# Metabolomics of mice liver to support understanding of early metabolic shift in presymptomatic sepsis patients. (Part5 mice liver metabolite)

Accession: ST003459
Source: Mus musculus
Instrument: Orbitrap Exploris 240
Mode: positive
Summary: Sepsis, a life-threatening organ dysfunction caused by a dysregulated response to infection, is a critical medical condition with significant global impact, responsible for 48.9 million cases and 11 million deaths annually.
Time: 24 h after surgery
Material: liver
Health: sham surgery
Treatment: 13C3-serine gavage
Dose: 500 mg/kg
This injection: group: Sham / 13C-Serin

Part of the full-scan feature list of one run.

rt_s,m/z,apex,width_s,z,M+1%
323,276.108,2.0e5,9,-,-
323,331.234,1.9e5,4,-,-
323,368.549,1.5e5,3,-,-
324,230.139,4.2e5,3,-,-
324,150.055,4.1e5,3,-,-
324,572.648,3.8e5,3,3,98
324,429.738,1.6e5,3,-,-
324,411.745,6.6e5,3,2,46
324,380.149,3.4e5,3,-,-
324,543.638,3.0e5,3,3,78
324,633.320,2.7e5,3,-,-
324,359.265,2.7e5,3,-,-
324,510.939,2.1e5,3,3,85
324,478.228,1.8e5,3,-,-
325,485.359,1.4e6,3,1,29
325,407.229,1.9e5,5,-,-
326,144.065,4.8e5,3,-,-
326,76.039,4.6e5,3,-,-
326,146.081,3.9e5,3,-,-
326,467.740,3.1e5,3,1,14
326,278.117,2.9e5,3,-,-
326,282.142,2.6e5,3,-,-
326,494.746,8.4e5,5,2,50
326,167.081,5.2e5,3,-,-
326,235.111,3.0e5,3,-,-
326,298.115,1.9e5,3,-,-
327,104.053,1.9e6,3,-,-
327,430.225,1.7e6,3,2,44
327,252.109,9.7e5,3,1,9
327,391.201,9.0e5,3,1,19
327,199.144,6.3e5,3,1,9
327,241.118,3.8e5,3,-,-
327,116.071,3.7e5,29,-,-
327,340.184,2.8e5,3,-,-
327,300.192,2.3e5,3,-,-
327,136.062,2.1e5,5,-,-
327,365.719,2.0e5,2,-,-
327,432.188,1.8e5,2,-,-
327,491.235,1.6e5,3,-,-
328,118.086,8.6e5,5,-,-
328,551.319,4.7e5,3,1,30
328,465.293,4.3e5,3,2,61
328,281.113,4.3e5,3,-,-
328,330.185,1.7e5,3,-,-
328,144.138,1.6e5,3,-,-
329,489.778,6.9e5,3,2,46
329,361.198,4.8e5,3,-,-
329,326.854,4.2e5,3,3,50
329,247.129,2.3e5,3,-,-
329,265.195,2.0e5,3,-,-
329,477.774,1.7e5,3,-,-
329,386.186,1.6e5,4,-,-
329,501.253,6.8e5,3,2,59
329,340.198,2.9e5,3,-,-
329,239.149,2.3e5,4,-,-
329,414.264,1.9e5,3,-,-
330,267.098,9.8e5,3,-,-
330,252.159,6.7e5,6,1,13
330,320.174,4.0e5,3,-,-
330,120.044,3.6e5,3,-,-
330,310.140,2.4e5,3,-,-
330,161.092,2.3e5,3,-,-
330,355.198,1.7e5,4,-,-
330,185.092,1.6e5,3,-,-
331,219.134,1.1e6,3,-,-
331,304.176,7.3e5,3,1,15
331,432.224,6.6e5,3,1,26
331,288.192,6.4e5,5,-,-
331,274.140,5.2e5,3,-,-
331,279.137,3.8e5,5,1,15
331,133.061,3.6e5,3,-,-
331,354.115,2.9e5,3,-,-
331,362.192,2.7e5,3,-,-
331,325.148,2.7e5,3,-,-
331,554.782,2.3e5,3,2,44
331,296.122,2.2e5,3,-,-
331,439.241,2.1e5,3,-,-
331,685.142,2.0e5,3,2,107
331,495.749,2.0e5,7,2,41
331,346.708,1.8e5,3,-,-
331,196.118,1.8e6,3,1,10
331,231.134,1.2e6,3,1,10
331,157.110,1.1e6,3,1,10
331,274.061,9.9e5,3,1,8
331,664.172,8.3e5,3,1,45
331,401.185,6.1e5,3,-,-
331,303.166,4.2e5,3,-,-
331,156.104,4.2e5,3,-,-
331,137.087,4.1e5,3,-,-
331,237.087,3.6e5,3,-,-
331,347.265,3.4e5,3,-,-
331,387.272,2.7e5,3,-,-
331,138.093,2.2e5,2,-,-
331,685.394,2.2e5,3,2,51
331,214.119,2.1e5,3,-,-
331,109.092,1.9e5,3,-,-
331,596.295,1.9e5,3,-,-
331,370.208,1.6e5,3,-,-
332,274.212,1.8e6,3,1,11
332,265.079,1.6e6,3,-,-
